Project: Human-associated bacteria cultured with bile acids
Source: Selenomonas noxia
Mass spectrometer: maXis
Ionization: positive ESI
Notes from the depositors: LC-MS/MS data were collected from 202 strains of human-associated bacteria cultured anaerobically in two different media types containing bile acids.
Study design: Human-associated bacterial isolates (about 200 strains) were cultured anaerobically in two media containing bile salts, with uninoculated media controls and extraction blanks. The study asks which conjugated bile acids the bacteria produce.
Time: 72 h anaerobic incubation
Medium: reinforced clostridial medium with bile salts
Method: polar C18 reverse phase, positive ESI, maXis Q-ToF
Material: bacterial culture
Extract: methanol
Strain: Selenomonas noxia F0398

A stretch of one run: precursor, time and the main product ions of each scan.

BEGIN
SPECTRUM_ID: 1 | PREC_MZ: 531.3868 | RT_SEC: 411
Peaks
531.388|1000
283.264|212
90.974|84
158.964|82
200.946|70
284.261|62
159.964|59
256.263|54
481.197|50
226.952|49
204.899|48
135.115|46
529.175|44
307.155|43
90.998|42
328.061|40
290.260|38
310.839|37
487.149|37
285.119|36
402.766|36
216.942|32
259.089|31
167.103|28
330.855|25
329.086|24
528.049|24
END

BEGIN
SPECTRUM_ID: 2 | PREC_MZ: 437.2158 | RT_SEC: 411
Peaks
184.888|1000
252.874|163
367.385|115
320.862|112
97.097|108
363.184|96
237.107|93
383.323|93
234.198|91
249.147|91
253.884|91
226.912|89
130.040|86
412.374|86
144.082|84
200.961|84
371.159|79
156.082|77
376.976|77
435.265|77
236.136|74
259.064|74
435.144|72
372.160|69
183.939|53
END

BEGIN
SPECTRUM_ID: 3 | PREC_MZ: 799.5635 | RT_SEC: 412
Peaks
355.261|1000
321.870|256
320.866|231
388.850|228
430.909|223
356.269|194
90.977|191
226.949|164
357.263|144
728.543|144
484.825|141
252.872|136
795.586|136
221.152|127
796.985|127
320.021|124
132.964|122
543.975|117
86.097|114
692.843|114
623.123|112
795.542|109
796.500|104
212.148|99
246.153|99
181.123|97
797.023|97
343.220|94
184.074|92
200.952|92
227.145|92
237.157|92
274.177|92
255.179|89
326.902|89
584.893|89
END

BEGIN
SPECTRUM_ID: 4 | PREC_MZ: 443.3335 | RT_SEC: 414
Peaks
443.333|1000
128.952|152
227.198|129
348.778|103
181.098|98
307.099|98
212.977|93
158.962|91
355.163|82
184.890|75
377.254|65
375.173|63
332.157|58
263.124|54
302.860|49
END

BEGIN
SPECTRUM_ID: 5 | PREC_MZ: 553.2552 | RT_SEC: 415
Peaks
553.256|1000
551.633|147
550.633|142
419.183|54
158.965|28
299.342|27
252.039|24
437.267|23
222.994|22
123.041|20
551.271|20
334.181|20
119.086|19
304.874|19
338.170|18
357.007|18
141.126|17
90.973|17
420.189|16
537.365|15
263.164|14
403.276|14
438.261|14
478.267|14
405.150|13
421.205|13
483.339|13
487.228|13
223.062|13
353.272|13
384.166|12
416.983|12
550.427|12
217.046|12
230.089|12
214.007|12
END

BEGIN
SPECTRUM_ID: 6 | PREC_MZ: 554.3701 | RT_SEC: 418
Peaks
554.374|1000
551.632|608
226.953|225
552.635|201
551.291|129
90.978|106
284.819|106
551.064|106
282.981|95
248.976|93
298.349|91
89.061|89
158.964|89
513.279|89
410.820|85
506.951|85
551.371|85
486.403|83
284.998|80
469.328|78
217.125|76
251.197|76
514.252|76
320.020|74
311.223|70
352.796|70
482.997|70
552.357|70
229.154|68
238.939|68
527.126|68
550.619|68
550.846|68
552.445|68
488.393|66
285.028|64
END

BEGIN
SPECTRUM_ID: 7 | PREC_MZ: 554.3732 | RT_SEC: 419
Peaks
554.372|1000
551.635|758
216.920|273
128.952|239
90.975|158
158.961|151
552.641|146
421.235|115
550.626|110
141.089|108
387.204|105
284.962|100
357.235|100
162.008|98
551.344|96
464.090|93
493.319|93
281.911|89
352.805|89
200.948|86
325.120|81
350.015|81
239.095|79
264.926|79
505.257|79
226.949|74
418.986|74
185.885|72
485.108|72
551.421|72
530.899|69
255.132|67
177.126|60
301.293|60
437.262|60
487.381|60
END

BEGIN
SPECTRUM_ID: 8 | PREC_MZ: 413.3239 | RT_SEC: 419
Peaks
413.321|1000
329.177|100
199.049|90
193.149|83
217.090|83
372.163|83
123.042|81
119.084|76
285.223|76
122.991|74
280.163|74
275.090|69
197.129|67
348.107|62
282.989|60
411.472|55
END

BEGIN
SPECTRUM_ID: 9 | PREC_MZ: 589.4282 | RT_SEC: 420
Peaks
589.430|1000
184.894|188
523.280|84
215.032|73
320.852|72
250.878|71
337.155|66
505.359|65
248.885|64
147.124|62
159.965|61
406.905|61
587.527|61
472.899|59
368.157|58
555.834|58
158.969|53
461.285|53
90.976|51
419.180|51
336.335|48
373.069|47
455.229|47
586.386|47
545.998|46
173.095|44
327.182|44
336.925|44
250.174|43
321.859|43
189.071|42
148.965|40
273.174|40
568.361|40
168.944|39
389.214|39
END

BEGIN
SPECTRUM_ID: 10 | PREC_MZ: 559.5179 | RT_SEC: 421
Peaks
559.519|1000
357.147|243
90.975|107
376.059|84
216.923|76
471.385|71
287.115|68
468.192|65
123.043|61
119.081|59
426.080|56
123.082|55
184.892|53
325.149|53
556.533|53
352.923|49
224.130|48
416.931|48
429.367|48
226.948|47
394.308|47
557.371|47
82.943|45
403.178|45
284.157|43
284.809|41
217.943|36
356.160|36
359.226|36
321.123|35
254.140|33
352.961|33
237.074|31
393.347|27
END
